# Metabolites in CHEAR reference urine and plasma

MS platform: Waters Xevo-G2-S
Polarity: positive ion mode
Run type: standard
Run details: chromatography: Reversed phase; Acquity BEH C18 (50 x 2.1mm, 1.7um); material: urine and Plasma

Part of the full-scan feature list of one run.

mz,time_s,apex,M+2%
160.087,9,1.0e3,-
145.051,9,3.8e2,-
118.089,14,4.2e2,-
214.993,16,4.8e2,-
214.987,20,1.5e3,-
155.977,20,1.2e3,-
112.022,21,2.2e5,1
112.158,21,7.0e4,-
221.021,21,5.3e4,-
96.045,21,7.6e3,-
287.948,21,2.0e3,-
160.088,22,2.1e5,-
160.250,22,5.1e4,-
143.062,22,3.9e4,-
134.062,22,2.3e3,-
142.055,22,1.6e3,-
116.051,22,1.1e3,-
158.071,22,7.6e2,-
279.113,22,3.3e2,-
329.013,24,3.5e2,-
284.951,26,3.0e3,-
279.095,26,1.3e3,-
391.967,26,1.1e3,-
395.973,26,7.3e2,-
389.973,27,3.0e3,-
278.974,27,6.2e2,-
390.983,27,3.7e2,-
288.962,27,3.5e2,-
389.968,29,3.1e3,-
286.950,29,1.5e3,-
327.041,29,3.8e2,-
278.958,30,2.7e3,29
288.944,30,1.1e3,-
395.966,30,8.1e2,62
389.999,30,4.5e2,-
237.020,32,3.7e2,-
391.952,33,7.4e2,-
287.965,33,5.1e2,-
286.936,33,4.9e2,-
277.954,33,4.2e2,-
327.022,34,6.8e2,-
285.951,34,4.5e2,-
214.983,34,3.8e2,-
142.061,35,4.3e2,-
237.013,36,6.1e2,-
288.934,36,3.5e2,-
114.012,38,3.8e2,-
276.956,39,1.9e3,-
280.963,39,3.8e2,-
389.980,41,1.3e3,-
222.029,42,5.4e2,-
278.946,43,8.3e2,-
553.904,43,4.5e2,-
206.967,43,3.9e2,-
385.958,46,4.7e2,-
279.093,47,1.2e3,-
395.958,47,3.8e2,-
553.891,47,3.7e2,-
276.973,48,9.2e2,-
408.958,48,5.4e2,-
275.949,49,2.1e4,6
387.968,49,3.7e3,-
276.160,49,9.5e2,-
279.086,49,4.3e2,-
273.953,49,4.2e2,-
329.019,49,3.8e2,-
112.159,50,3.3e4,-
96.046,50,3.7e3,-
284.954,50,2.3e3,-
113.026,50,2.2e3,-
387.992,50,6.9e2,-
389.946,51,5.2e2,-
206.970,51,4.8e2,-
277.963,51,4.6e2,-
221.022,52,1.5e4,5
222.017,52,6.3e2,-
395.985,52,3.5e2,-
391.965,53,7.2e2,-
155.978,53,4.0e2,-
389.974,54,1.9e3,19
113.022,54,1.2e3,-
134.072,54,5.3e2,-
280.951,54,5.2e2,-
395.967,55,4.1e2,-
280.959,55,3.8e2,-
116.054,55,3.4e2,-
286.945,58,4.1e2,-
142.057,59,6.5e2,-
118.089,63,3.9e2,-
221.021,66,1.2e3,-
279.103,67,5.5e2,-
142.065,69,3.9e2,-
279.096,74,1.1e3,-
221.025,75,7.1e2,-
161.251,83,5.0e2,-
162.094,85,4.3e2,-
135.070,86,3.4e2,-
142.063,87,1.3e3,-
279.099,88,6.1e2,-
145.076,88,3.7e2,-
